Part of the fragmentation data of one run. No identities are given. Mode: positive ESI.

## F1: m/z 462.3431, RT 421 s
#mz | abundance
199.0084 | 0.116
222.0441 | 0.074
222.9993 | 0.178
223.9717 | 1.000
224.9480 | 0.182
226.0031 | 0.463
237.9885 | 0.138
251.1435 | 0.153
259.1500 | 0.538
261.1427 | 0.140
262.1584 | 0.081
265.1334 | 0.088
359.1683 | 0.081
387.0739 | 0.109
393.1551 | 0.124
394.1088 | 0.100
403.1380 | 0.305
404.1205 | 0.121
407.0772 | 0.072
411.1194 | 0.101
412.1690 | 0.079
413.0853 | 0.092
415.1477 | 0.195
416.1426 | 0.077
424.1638 | 0.251
425.1509 | 0.565
426.1884 | 0.376
427.1708 | 0.238
428.2000 | 0.090
433.1635 | 0.207
435.0785 | 0.127
442.2182 | 0.285
443.1479 | 0.807
444.1407 | 0.532
445.1197 | 0.619
446.1592 | 0.446

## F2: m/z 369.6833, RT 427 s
#mz | abundance
125.1298 | 0.245
133.1563 | 0.082
137.0448 | 0.056
139.1111 | 0.080
149.0289 | 0.092
164.0661 | 0.066
165.0905 | 0.204
166.1897 | 0.039
175.1351 | 0.315
176.0733 | 0.064
177.0513 | 0.167
179.1081 | 0.047
191.0782 | 0.041
193.0865 | 0.238
199.0835 | 0.049
203.0324 | 0.180
205.0797 | 0.240
215.0040 | 0.053
217.1094 | 0.130
229.0667 | 0.180
231.0536 | 0.039
233.1750 | 0.038
243.0616 | 0.035
245.0659 | 0.053
257.0995 | 0.123
257.8349 | 0.055
271.0746 | 0.036
299.1516 | 0.050
323.1836 | 0.844
324.2005 | 0.050
341.1669 | 1.000
342.1920 | 0.140
350.1177 | 0.041
351.1209 | 0.964
352.2036 | 0.308
353.1961 | 0.227

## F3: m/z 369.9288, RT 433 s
#mz | abundance
125.1386 | 0.042
149.0500 | 0.087
163.0728 | 0.099
164.0782 | 1.000
165.0522 | 0.217
175.1738 | 0.051
177.1387 | 0.100
178.0216 | 0.055
179.0596 | 0.113
191.0463 | 0.061
193.1451 | 0.058
202.0515 | 0.033
203.0307 | 0.080
205.0441 | 0.099
207.1350 | 0.035
217.0244 | 0.079
229.0511 | 0.059
230.0629 | 0.062
232.1111 | 0.066
245.0863 | 0.067
256.9971 | 0.050
258.1270 | 0.035
259.0681 | 0.048
285.1867 | 0.091
295.1320 | 0.044
310.1511 | 0.061
311.2166 | 0.065
323.1373 | 0.082
324.0979 | 0.064
340.1252 | 0.039
341.0514 | 0.137
350.0953 | 0.038
351.1704 | 0.472
352.1850 | 0.598
352.7785 | 0.059
353.1614 | 0.660

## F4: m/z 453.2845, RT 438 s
#mz | abundance
165.0641 | 0.030
183.0987 | 0.252
255.9930 | 0.039
270.0450 | 0.073
271.0722 | 1.000
272.0934 | 0.192
273.1065 | 0.022
297.0390 | 0.021
337.0716 | 0.059
338.0729 | 0.051
355.0728 | 0.399
356.0817 | 0.089
357.0865 | 0.022
373.1195 | 0.021
391.1267 | 0.036
397.0403 | 0.043
399.1248 | 0.020
417.1153 | 0.662
418.0807 | 0.176
419.1612 | 0.062
433.1631 | 0.044
434.1420 | 0.062
435.1324 | 0.347
436.1497 | 0.124
437.0687 | 0.035

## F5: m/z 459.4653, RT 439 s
#mz | abundance
221.0286 | 0.055
222.0686 | 0.026
223.0149 | 0.045
223.9855 | 0.035
249.1618 | 0.033
251.1646 | 0.163
252.1832 | 0.036
259.0991 | 0.061
261.1579 | 0.026
265.1305 | 0.037
285.0820 | 0.021
293.0945 | 0.027
329.0887 | 0.032
347.1674 | 0.028
357.0813 | 0.023
361.1382 | 0.038
379.1540 | 0.196
380.1504 | 0.038
384.1028 | 0.034
405.1583 | 0.021
413.2050 | 0.026
421.1393 | 0.035
422.1483 | 0.046
423.2005 | 0.071
424.0995 | 0.032
425.1025 | 0.047
427.1740 | 1.000
428.1739 | 0.293
429.2498 | 0.025
430.1305 | 0.031
431.2050 | 0.025
439.2374 | 0.116
440.1959 | 0.106
441.1417 | 0.273
442.0889 | 0.188
443.0830 | 0.330

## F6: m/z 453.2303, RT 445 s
#mz | abundance
183.1151 | 0.120
198.9629 | 0.035
250.0410 | 0.046
267.0192 | 0.033
268.9567 | 0.046
271.0685 | 1.000
272.0774 | 0.157
296.9485 | 0.035
309.1632 | 0.051
310.1132 | 0.033
328.9865 | 0.056
337.1512 | 0.091
353.1033 | 0.051
355.1063 | 0.269
356.1199 | 0.107
379.1664 | 0.038
383.0993 | 0.038
391.0905 | 0.040
394.0667 | 0.048
397.1715 | 0.108
401.0775 | 0.111
402.1903 | 0.033
404.1158 | 0.034
406.1747 | 0.040
414.9172 | 0.041
415.2000 | 0.109
416.1783 | 0.062
417.1371 | 0.521
418.1325 | 0.200
419.1230 | 0.204
433.1736 | 0.239
434.2017 | 0.247
435.1514 | 0.770
436.1272 | 0.355
436.7765 | 0.036
437.1124 | 0.207

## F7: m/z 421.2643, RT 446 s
#mz | abundance
171.0298 | 0.031
177.0466 | 0.039
197.9848 | 0.084
198.9708 | 0.152
199.9923 | 0.037
201.1690 | 0.032
201.9918 | 0.095
204.0642 | 0.074
216.1160 | 0.031
219.1218 | 0.030
237.0353 | 0.118
238.9610 | 0.047
239.9612 | 0.036
241.0003 | 0.068
267.0526 | 0.032
280.9831 | 0.036
283.0535 | 0.036
284.0815 | 0.033
321.0781 | 0.034
331.0649 | 0.030
333.0849 | 0.043
334.0630 | 0.040
335.0979 | 0.049
361.0907 | 0.031
374.2080 | 0.077
375.1640 | 0.060
377.1651 | 0.031
384.0895 | 0.064
385.1137 | 0.313
386.1753 | 0.150
387.2149 | 0.043
401.0606 | 0.111
402.1988 | 0.343
403.1366 | 1.000
404.1407 | 0.553
405.0887 | 0.040

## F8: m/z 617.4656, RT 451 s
#mz | abundance
181.1336 | 0.055
182.1575 | 0.023
185.1385 | 0.027
197.1725 | 0.023
209.1363 | 0.147
210.0540 | 0.028
293.1859 | 0.023
294.1163 | 0.068
296.1736 | 0.060
322.1444 | 0.942
323.1825 | 0.163
348.0267 | 0.020
369.9124 | 0.023
392.1798 | 0.067
393.2171 | 0.319
394.1165 | 0.032
409.2384 | 0.143
420.4283 | 0.024
421.2428 | 1.000
422.2182 | 0.117
504.1703 | 0.028
584.0872 | 0.026
598.2424 | 0.043
599.1870 | 0.053
600.2582 | 0.029
601.0878 | 0.024

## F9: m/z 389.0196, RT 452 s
#mz | abundance
137.1010 | 0.043
147.1221 | 0.021
159.1997 | 0.021
163.1350 | 0.022
165.0368 | 0.198
175.0749 | 0.024
179.0526 | 0.030
189.1174 | 0.033
193.1374 | 0.044
198.9914 | 0.060
201.2052 | 0.061
203.1408 | 0.040
205.1182 | 0.035
211.1568 | 0.021
213.1041 | 0.027
219.1239 | 0.082
223.0867 | 0.022
233.0836 | 0.059
243.0294 | 0.024
257.1107 | 0.026
289.1039 | 0.074
290.1088 | 0.022
301.1299 | 0.346
302.0570 | 0.043
325.1707 | 0.084
329.0928 | 0.024
341.1676 | 0.026
343.2271 | 0.072
351.1670 | 0.109
352.1507 | 0.022
353.1750 | 0.454
355.1896 | 0.033
369.1911 | 0.645
370.1336 | 0.150
371.1566 | 1.000
372.2255 | 0.028

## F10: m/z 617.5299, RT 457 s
#mz | abundance
181.1136 | 0.107
185.1964 | 0.024
209.1116 | 0.137
210.1076 | 0.027
292.9247 | 0.033
294.1515 | 0.043
296.1279 | 0.072
321.2101 | 0.024
322.1750 | 0.845
323.1636 | 0.155
324.1785 | 0.024
392.9143 | 0.061
393.2336 | 0.317
394.2676 | 0.056
409.2192 | 0.187
410.2003 | 0.066
421.2255 | 1.000
422.2221 | 0.166
483.9338 | 0.021
504.2506 | 0.039
515.0555 | 0.024
536.9897 | 0.027
598.0826 | 0.025
599.0062 | 0.030
599.3006 | 0.037

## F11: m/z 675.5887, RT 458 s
#mz | abundance
415.2400 | 0.027
449.2016 | 0.025
500.2937 | 0.033
528.3454 | 0.069
529.3395 | 0.050
534.3562 | 0.021
544.2924 | 0.021
556.3044 | 0.040
585.3291 | 0.245
586.3165 | 0.076
587.2617 | 0.030
603.3423 | 0.056
604.2782 | 0.027
613.2943 | 0.164
614.3489 | 0.074
629.3355 | 0.141
630.3491 | 0.093
631.3205 | 1.000
632.3261 | 0.356
633.3161 | 0.066
639.3262 | 0.087
640.2556 | 0.036
647.3401 | 0.102
648.2889 | 0.073
656.2023 | 0.029
657.3129 | 0.659
658.2966 | 0.259
659.3243 | 0.069

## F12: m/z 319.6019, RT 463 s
#mz | abundance
145.9866 | 0.024
173.1800 | 0.033
178.9280 | 0.024
198.9280 | 0.036
227.0922 | 0.041
227.2100 | 0.030
275.9891 | 0.039
288.9665 | 0.043
289.9595 | 0.035
290.9755 | 0.604
291.9308 | 0.025
292.9936 | 0.049
300.0844 | 0.021
301.1571 | 0.072
302.1611 | 0.086
303.9573 | 1.000
304.9131 | 0.199
305.9940 | 0.095

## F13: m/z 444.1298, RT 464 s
#mz | abundance
222.9634 | 0.548
223.9711 | 1.000
224.9810 | 0.174
225.9696 | 0.158
261.1475 | 0.029
263.1420 | 0.021
311.1523 | 0.023
408.2147 | 0.153
409.1390 | 0.085
424.0799 | 0.036
425.1373 | 0.090
426.1122 | 0.036
427.1602 | 0.067

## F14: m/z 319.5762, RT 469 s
#mz | abundance
106.0232 | 0.035
134.9595 | 0.022
173.1468 | 0.029
183.1428 | 0.024
192.9942 | 0.035
199.0195 | 0.166
200.1469 | 0.026
230.9617 | 0.033
238.1776 | 0.021
238.9907 | 0.033
256.1154 | 0.021
257.1780 | 0.050
276.9331 | 0.058
277.9604 | 0.078
282.2096 | 0.025
283.9733 | 0.069
288.9252 | 0.109
291.0206 | 0.990
291.9682 | 0.235
292.9174 | 0.060
300.2294 | 0.076
300.8397 | 0.039
301.0872 | 0.089
302.1135 | 0.175
303.9625 | 1.000
304.9431 | 0.243
305.0754 | 0.057
305.9648 | 0.104

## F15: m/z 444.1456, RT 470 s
#mz | abundance
187.1329 | 0.051
205.0959 | 0.046
220.9555 | 0.114
222.0182 | 0.066
222.9687 | 0.674
223.9957 | 1.000
224.9285 | 0.208
227.1165 | 0.065
249.1445 | 0.232
250.0354 | 0.040
251.0973 | 0.046
261.0889 | 0.097
263.2123 | 0.098
285.0815 | 0.055
301.0571 | 0.069
347.1256 | 0.038
360.1412 | 0.047
371.1370 | 0.064
378.3656 | 0.066
382.0414 | 0.044
386.2379 | 0.053
389.1234 | 0.060
397.1024 | 0.062
399.1328 | 0.052
402.3063 | 0.044
406.1646 | 0.199
407.1370 | 0.420
408.1582 | 0.270
409.1077 | 0.184
410.1139 | 0.115
413.0626 | 0.084
415.1865 | 0.048
424.1378 | 0.409
425.1526 | 0.878
426.1511 | 0.395
427.1423 | 0.346

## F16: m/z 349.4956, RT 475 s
#mz | abundance
165.1452 | 0.045
231.1237 | 0.322
232.1122 | 0.049
249.1652 | 0.071
313.1430 | 0.075
331.1607 | 1.000
332.1584 | 0.239

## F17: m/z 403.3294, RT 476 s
#mz | abundance
119.1576 | 0.035
125.1479 | 0.028
134.0636 | 0.040
147.1464 | 0.033
163.0954 | 0.032
173.1083 | 0.033
175.1760 | 0.041
187.1192 | 0.032
191.1517 | 0.034
193.1985 | 0.056
198.0202 | 0.485
199.0083 | 0.378
199.9932 | 0.043
200.9990 | 0.057
205.1758 | 0.120
217.1471 | 0.064
226.9931 | 0.039
236.9907 | 0.118
239.0448 | 0.055
251.0179 | 0.031
263.0091 | 0.109
264.0080 | 0.030
265.0012 | 0.031
266.0295 | 0.031
291.0611 | 0.077
293.0935 | 0.079
319.1059 | 0.052
331.0245 | 0.031
347.1015 | 0.044
357.1377 | 0.145
375.1483 | 0.137
376.1683 | 0.027
383.0622 | 0.030
385.1074 | 1.000
386.1068 | 0.509
387.1162 | 0.079

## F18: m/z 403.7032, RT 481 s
#mz | abundance
165.1059 | 0.049
175.1174 | 0.059
187.1517 | 0.033
191.1814 | 0.074
193.1166 | 0.067
198.0169 | 0.054
199.0017 | 0.190
201.0474 | 0.040
205.1393 | 0.082
209.0495 | 0.057
217.1409 | 0.062
236.9845 | 0.148
238.0158 | 0.035
239.0347 | 0.099
241.0190 | 0.029
262.9998 | 0.107
265.0347 | 0.054
290.9764 | 0.087
293.0477 | 0.060
306.9926 | 0.023
319.0457 | 0.057
321.0923 | 0.059
331.1262 | 0.041
339.1940 | 0.524
340.1952 | 0.141
347.0905 | 0.038
357.0966 | 0.257
358.0632 | 0.057
359.1420 | 0.087
367.1014 | 0.033
369.1700 | 0.047
375.0992 | 0.179
376.0293 | 0.049
385.1348 | 1.000
386.1331 | 0.263
387.1430 | 0.307

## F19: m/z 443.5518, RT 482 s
#mz | abundance
128.1155 | 0.053
151.0219 | 0.069
220.9303 | 0.688
221.9475 | 0.058
222.9472 | 0.274
224.0255 | 0.124
225.0011 | 0.051
246.9941 | 0.069
261.1158 | 0.052
265.1155 | 0.069
279.0221 | 0.035
303.1428 | 0.052
315.0679 | 0.086
337.3666 | 0.055
341.0836 | 0.040
359.0826 | 1.000
359.9933 | 0.161
360.1894 | 0.128
361.0600 | 0.211
370.8980 | 0.073
384.1158 | 0.084
391.1469 | 0.050
399.0876 | 0.053
403.0204 | 0.029
407.1552 | 0.135
408.1157 | 0.050
408.8656 | 0.069
409.2411 | 0.041
411.1872 | 0.039
424.3392 | 0.192
425.1600 | 0.307
425.4285 | 0.064
426.0988 | 0.155
427.0881 | 0.094
427.2644 | 0.063
435.4903 | 0.046

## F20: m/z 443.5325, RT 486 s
#mz | abundance
220.9417 | 1.000
221.8876 | 0.080
222.9558 | 0.189
275.1655 | 0.043
285.0304 | 0.044
287.1576 | 0.067
288.1543 | 0.041
297.1074 | 0.565
298.1630 | 0.104
301.0300 | 0.053
302.9777 | 0.065
315.1399 | 0.588
316.0999 | 0.092
323.1406 | 0.063
337.2057 | 0.048
341.1360 | 0.838
342.1293 | 0.066
343.1677 | 0.057
359.0128 | 0.338
360.0532 | 0.041
361.0185 | 0.049
368.2649 | 0.043
398.2155 | 0.249
399.3362 | 0.060
404.8779 | 0.042
405.1370 | 0.075
406.0952 | 0.077
407.1936 | 0.108
408.1964 | 0.062
409.1170 | 0.239
410.1147 | 0.055
423.1319 | 0.119
424.2096 | 0.829
425.2036 | 0.360
426.2716 | 0.164
427.0558 | 0.094

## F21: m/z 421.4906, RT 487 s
#mz | abundance
139.1240 | 0.022
199.0455 | 0.039
202.0771 | 0.021
265.0989 | 0.020
301.1835 | 0.043
302.1686 | 0.021
307.0526 | 0.065
319.1965 | 0.036
340.1340 | 0.024
375.1501 | 0.023
384.2333 | 0.083
385.1467 | 0.164
386.1514 | 0.024
387.0877 | 0.024
402.2773 | 0.898
403.1424 | 1.000
404.1137 | 0.177
405.1101 | 0.107

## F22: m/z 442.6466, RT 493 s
#mz | abundance
191.0316 | 0.025
287.0314 | 0.021
288.0918 | 0.028
297.1508 | 0.368
298.0875 | 0.045
315.1703 | 0.225
316.2529 | 0.031
341.1570 | 0.433
342.1592 | 0.062
368.0669 | 0.026
380.1795 | 0.023
398.2847 | 1.000
399.2641 | 0.166
400.3146 | 0.029
405.1218 | 0.039
423.1221 | 0.228
424.2109 | 0.380
425.1477 | 0.188
426.2145 | 0.056

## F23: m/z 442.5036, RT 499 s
#mz | abundance
140.0219 | 0.045
195.1618 | 0.032
221.0336 | 0.042
229.1215 | 0.028
231.0764 | 0.075
259.2025 | 0.080
261.1249 | 0.030
276.9324 | 0.025
283.1059 | 0.040
285.0924 | 0.051
287.1071 | 0.026
297.1049 | 0.339
298.1404 | 0.065
304.0736 | 0.058
315.1923 | 0.175
324.1802 | 0.039
341.1087 | 0.440
342.1950 | 0.039
356.0812 | 0.044
357.0685 | 0.051
385.2336 | 0.026
387.2343 | 0.065
389.0927 | 0.072
398.2557 | 0.745
399.2851 | 0.177
400.1780 | 0.025
405.1529 | 0.277
405.9024 | 0.046
406.1128 | 0.100
407.1317 | 0.217
415.1629 | 0.030
422.7005 | 0.026
423.1184 | 1.000
424.1700 | 0.525
425.0630 | 0.604
426.0782 | 0.132

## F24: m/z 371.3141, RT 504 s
#mz | abundance
133.1126 | 0.027
137.1032 | 0.049
147.0250 | 0.029
149.1249 | 0.042
163.0421 | 0.140
164.1222 | 0.046
165.0532 | 0.667
175.1265 | 0.056
177.0485 | 0.035
179.0982 | 0.103
187.1319 | 0.026
189.1119 | 0.078
193.0695 | 0.149
201.0750 | 0.047
203.0819 | 0.054
205.1041 | 0.060
211.2048 | 0.026
213.0179 | 0.031
219.1306 | 0.100
229.0563 | 0.035
231.0998 | 0.060
233.0983 | 0.088
243.0838 | 0.049
245.1264 | 0.051
259.0964 | 0.041
269.1105 | 0.032
283.0793 | 0.036
297.1154 | 0.047
311.1412 | 0.041
325.2189 | 0.121
329.1273 | 0.055
343.1902 | 0.112
351.1821 | 0.144
352.2053 | 0.112
353.1786 | 1.000
354.2076 | 0.090

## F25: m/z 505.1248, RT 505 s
#mz | abundance
196.9713 | 0.161
201.9442 | 0.077
250.9905 | 0.115
259.1154 | 0.122
269.2070 | 0.079
270.1467 | 0.104
284.0441 | 0.163
286.1232 | 1.000
297.0530 | 0.093
298.0264 | 0.623
365.0668 | 0.116
367.2093 | 0.088
404.2426 | 0.114
405.8859 | 0.213
413.0921 | 0.084
422.1711 | 0.165
423.0882 | 0.127
425.1987 | 0.086
442.1154 | 0.159
443.0633 | 0.192
458.0825 | 0.306
464.3671 | 0.089
466.9631 | 0.083
467.2733 | 0.087
469.0565 | 0.102
469.5592 | 0.331
478.2332 | 0.099
479.3067 | 0.096
484.5861 | 0.084
485.0832 | 0.390
486.0571 | 0.291
487.1302 | 0.314
488.0533 | 0.145
488.2475 | 0.126
491.7717 | 0.086
496.8031 | 0.104

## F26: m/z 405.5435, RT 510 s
#mz | abundance
139.1413 | 0.089
170.9762 | 0.032
187.1767 | 0.023
198.9906 | 0.255
201.0175 | 0.112
211.0385 | 0.060
212.9948 | 0.056
214.9610 | 0.023
219.0655 | 0.032
227.0417 | 0.112
228.9914 | 0.025
236.9940 | 0.029
238.9920 | 0.057
267.0466 | 0.121
293.0457 | 0.050
294.9959 | 0.027
345.0610 | 0.021
359.1389 | 0.032
361.1001 | 0.032
363.1170 | 0.052
377.0606 | 0.068
387.1383 | 1.000
388.1089 | 0.272
389.0915 | 0.206

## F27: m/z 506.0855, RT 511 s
#mz | abundance
286.0885 | 0.140
298.0648 | 0.171
299.9611 | 0.073
319.0599 | 0.079
335.0219 | 0.085
365.9814 | 0.217
391.0881 | 0.087
396.8033 | 0.092
399.0188 | 0.073
413.8971 | 0.073
415.9394 | 0.150
416.8683 | 0.074
417.9148 | 0.255
418.1004 | 0.105
422.2705 | 0.124
430.0403 | 0.096
432.0671 | 0.188
442.0186 | 0.081
444.1848 | 0.115
446.1157 | 0.089
457.1951 | 0.129
458.0525 | 0.467
459.0383 | 1.000
459.9214 | 0.471
460.8384 | 0.147
461.1370 | 0.113
475.1664 | 0.138
477.1044 | 0.073
480.0843 | 0.088
482.9951 | 0.101
485.9486 | 0.166
486.1901 | 0.255
487.0934 | 0.529
488.0990 | 0.166
489.0355 | 0.299
490.5540 | 0.069

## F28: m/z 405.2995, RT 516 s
#mz | abundance
139.1255 | 0.050
165.1175 | 0.095
171.0480 | 0.036
175.1782 | 0.070
177.1584 | 0.045
193.1173 | 0.050
198.0015 | 0.073
199.0095 | 0.239
201.0847 | 0.048
211.0614 | 0.042
213.0019 | 0.042
226.9813 | 0.057
237.0442 | 0.092
239.0200 | 0.057
263.0378 | 0.043
265.0255 | 0.049
267.0306 | 0.084
293.0396 | 0.058
331.0602 | 0.036
339.1771 | 0.292
340.1693 | 0.121
347.1230 | 0.068
348.1049 | 0.028
357.1627 | 0.119
358.1459 | 0.047
359.1163 | 0.089
360.0878 | 0.029
363.0829 | 0.034
371.1653 | 0.034
375.1095 | 0.131
376.1193 | 0.055
377.1223 | 0.075
385.1165 | 0.331
386.1292 | 0.172
387.1132 | 1.000
388.1283 | 0.223

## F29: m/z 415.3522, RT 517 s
#mz | abundance
115.0275 | 0.028
117.0971 | 0.046
119.1083 | 1.000
120.1161 | 0.042
127.0901 | 0.054
133.1039 | 0.116
199.0540 | 0.027
247.1693 | 0.048
258.9227 | 0.040
260.0207 | 0.022
276.9962 | 0.116
279.0127 | 0.044
294.6761 | 0.029
295.0760 | 0.278
296.1316 | 0.032
371.0682 | 0.034
372.1783 | 0.031
396.2627 | 0.032
397.0614 | 0.081
397.2009 | 0.031

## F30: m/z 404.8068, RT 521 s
#mz | abundance
137.1651 | 0.043
165.1383 | 0.108
166.1098 | 0.043
175.1993 | 0.057
198.0135 | 0.128
198.9836 | 0.281
200.0110 | 0.054
213.0416 | 0.052
225.0380 | 0.051
227.0485 | 0.053
237.0240 | 0.068
239.0141 | 0.074
263.0085 | 0.050
264.0791 | 0.042
265.0638 | 0.099
266.0391 | 0.096
267.0518 | 0.042
291.1000 | 0.102
292.1135 | 0.051
293.0197 | 0.065
303.1177 | 0.060
331.1682 | 0.044
339.1529 | 0.616
340.1843 | 0.124
357.1445 | 0.261
358.1899 | 0.058
359.1399 | 0.084
360.2126 | 0.102
368.1698 | 0.044
375.1461 | 0.250
376.0940 | 0.066
377.1213 | 0.091
385.1096 | 0.725
386.1777 | 0.604
387.1175 | 1.000
388.1620 | 0.187

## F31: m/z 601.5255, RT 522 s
#mz | abundance
555.0376 | 0.130
555.9886 | 0.048
556.9736 | 0.063
573.0237 | 0.216
574.0049 | 0.081
575.0281 | 0.070
582.9916 | 1.000
583.9586 | 0.349
584.9529 | 0.372
585.9534 | 0.020

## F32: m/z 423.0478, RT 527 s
#mz | abundance
140.1359 | 0.022
187.0922 | 0.027
193.1920 | 0.023
199.0300 | 0.103
213.1314 | 0.020
239.0278 | 0.026
291.0295 | 0.030
307.1389 | 0.020
335.0820 | 0.021
337.0968 | 0.024
360.2797 | 0.424
361.3087 | 0.121
375.1587 | 0.026
377.1867 | 0.057
385.1134 | 0.055
386.2780 | 0.043
387.1430 | 0.369
388.1530 | 0.120
389.2646 | 0.020
403.1199 | 0.443
404.1713 | 0.172
405.1208 | 1.000
406.1522 | 0.251

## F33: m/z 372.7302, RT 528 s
#mz | abundance
133.1555 | 0.030
135.1274 | 0.060
137.1180 | 0.049
147.1292 | 0.042
163.0887 | 0.094
165.0529 | 1.000
166.0523 | 0.064
167.0588 | 0.031
175.0853 | 0.034
177.1251 | 0.119
179.0666 | 0.116
189.1484 | 0.055
191.1487 | 0.114
201.1609 | 0.029
203.1451 | 0.133
205.1062 | 0.033
207.1694 | 0.047
219.1198 | 0.051
221.2058 | 0.041
231.0870 | 0.049
233.0855 | 0.062
245.1122 | 0.037
259.1788 | 0.040
268.2250 | 0.052
269.2203 | 0.039
273.0510 | 0.033
275.1447 | 0.027
287.1376 | 0.718
288.1265 | 0.084
325.1352 | 0.041
329.1359 | 0.032
343.2018 | 0.031
345.1078 | 0.032
353.1739 | 0.445
354.1837 | 0.118
355.1716 | 0.445

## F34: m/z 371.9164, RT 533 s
#mz | abundance
121.1032 | 0.023
133.1517 | 0.023
137.0705 | 0.039
139.1351 | 0.042
163.0399 | 0.051
165.0761 | 0.614
166.0484 | 0.051
175.1695 | 0.039
177.1185 | 0.037
179.0711 | 0.057
189.1726 | 0.041
191.1808 | 0.034
193.0694 | 0.101
201.1215 | 0.056
203.0886 | 0.074
207.1626 | 0.028
219.1473 | 0.055
233.0937 | 0.199
234.0511 | 0.024
245.0792 | 0.025
259.1008 | 0.058
268.2315 | 0.023
287.1141 | 0.049
297.2025 | 0.027
311.1387 | 0.038
325.1160 | 0.041
329.2165 | 0.034
343.1898 | 0.085
352.1140 | 0.036
353.1718 | 1.000
354.2041 | 0.252
355.1974 | 0.055

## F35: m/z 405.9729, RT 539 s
#mz | abundance
189.2035 | 0.050
198.1004 | 0.030
198.9504 | 0.050
201.0112 | 0.025
213.1560 | 0.025
370.2795 | 0.160
371.2885 | 0.029
387.1496 | 0.155
388.2387 | 1.000
389.2091 | 0.199

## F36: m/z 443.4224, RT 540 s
#mz | abundance
191.0873 | 0.045
220.9171 | 0.039
229.0845 | 0.025
247.9220 | 0.024
258.9712 | 0.060
277.0528 | 0.023
282.1471 | 0.024
305.0138 | 1.000
305.9761 | 0.139
307.0214 | 0.139
315.1859 | 0.024
328.9593 | 0.036
357.1239 | 0.058
359.0019 | 0.023
365.0632 | 0.032
371.0060 | 0.033
377.9278 | 0.034
379.3644 | 0.034
384.0202 | 0.081
385.0363 | 0.066
386.0122 | 0.038
389.0466 | 0.120
397.0394 | 0.052
397.3182 | 0.053
399.0688 | 0.030
406.2102 | 0.077
407.1200 | 0.246
408.2669 | 0.065
409.1564 | 0.031
417.0531 | 0.024
422.9892 | 0.029
423.1429 | 0.030
424.1529 | 0.190
425.1652 | 0.328
426.1417 | 0.081
427.1501 | 0.090

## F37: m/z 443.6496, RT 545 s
#mz | abundance
161.1265 | 0.025
220.9260 | 0.021
245.1102 | 0.020
281.1254 | 0.022
286.3029 | 0.025
305.0046 | 1.000
306.0162 | 0.166
307.0104 | 0.189
335.1754 | 0.023
363.9593 | 0.026
373.1634 | 0.029
378.1158 | 0.022
385.1517 | 0.075
397.2003 | 0.039
407.2022 | 0.030
409.1929 | 0.035
412.0611 | 0.022
412.9201 | 0.034
413.1670 | 0.026
424.3257 | 0.116
425.2330 | 0.181
426.1855 | 0.075
427.1002 | 0.085
441.4908 | 0.025

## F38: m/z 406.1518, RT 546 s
#mz | abundance
175.1641 | 0.030
177.1217 | 0.020
198.1141 | 0.021
199.0506 | 0.125
201.0109 | 0.068
211.1487 | 0.022
212.9231 | 0.022
231.1373 | 0.021
241.0040 | 0.021
249.1492 | 0.069
250.1911 | 0.039
276.1191 | 0.022
287.1539 | 0.039
305.0370 | 0.021
336.1106 | 0.021
369.2281 | 0.043
370.2392 | 0.116
371.2672 | 0.040
377.1811 | 0.030
386.1791 | 0.136
387.1622 | 0.423
388.2660 | 1.000
389.2241 | 0.265

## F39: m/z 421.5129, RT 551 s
#mz | abundance
193.0530 | 0.020
198.9687 | 0.064
201.0055 | 0.026
202.0082 | 0.063
233.1433 | 0.054
234.1959 | 0.025
237.0155 | 0.024
239.0135 | 0.022
241.0842 | 0.028
283.1305 | 0.063
291.0842 | 0.020
293.0130 | 0.022
306.0544 | 0.034
307.0228 | 0.047
308.0400 | 0.031
309.0386 | 0.027
335.0605 | 0.096
344.2510 | 0.028
347.0987 | 0.025
362.2314 | 0.050
385.1109 | 0.110
386.1239 | 0.044
387.1422 | 0.075
402.1691 | 0.090
403.1205 | 1.000
404.1739 | 0.355
405.1279 | 0.238

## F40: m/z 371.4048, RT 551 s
#mz | abundance
121.1274 | 0.046
127.0320 | 0.035
133.0361 | 0.026
137.0958 | 0.066
145.0407 | 0.029
153.0510 | 0.035
159.1007 | 0.049
163.0332 | 0.122
165.0405 | 0.560
166.0241 | 0.043
177.1475 | 0.035
179.0452 | 0.050
187.1682 | 0.026
189.1515 | 0.070
191.0921 | 0.032
193.1048 | 0.039
199.0686 | 0.024
201.0544 | 0.050
203.0221 | 0.036
205.0907 | 0.122
207.1075 | 0.047
219.0567 | 0.040
231.1053 | 0.053
233.0847 | 0.035
245.0811 | 0.038
283.1475 | 0.055
285.1198 | 0.090
297.1244 | 0.034
300.7518 | 0.023
325.2715 | 0.044
329.1203 | 0.033
336.1109 | 0.033
343.2011 | 0.044
352.2225 | 0.025
353.1742 | 1.000
354.1158 | 0.113

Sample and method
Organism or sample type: Fungi
MS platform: amaZon X
Preparation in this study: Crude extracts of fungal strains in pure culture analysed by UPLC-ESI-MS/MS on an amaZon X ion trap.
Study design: Crude extracts of many fungal strains isolated from plant root endosphere were profiled by UPLC-ESI-MS/MS for chemotaxonomy. Each run is a different strain in pure culture.
Material: crude extract of pure fungal culture
Method: UPLC-ESI-MS/MS, amaZon X
Setting: root endosphere isolate
Study: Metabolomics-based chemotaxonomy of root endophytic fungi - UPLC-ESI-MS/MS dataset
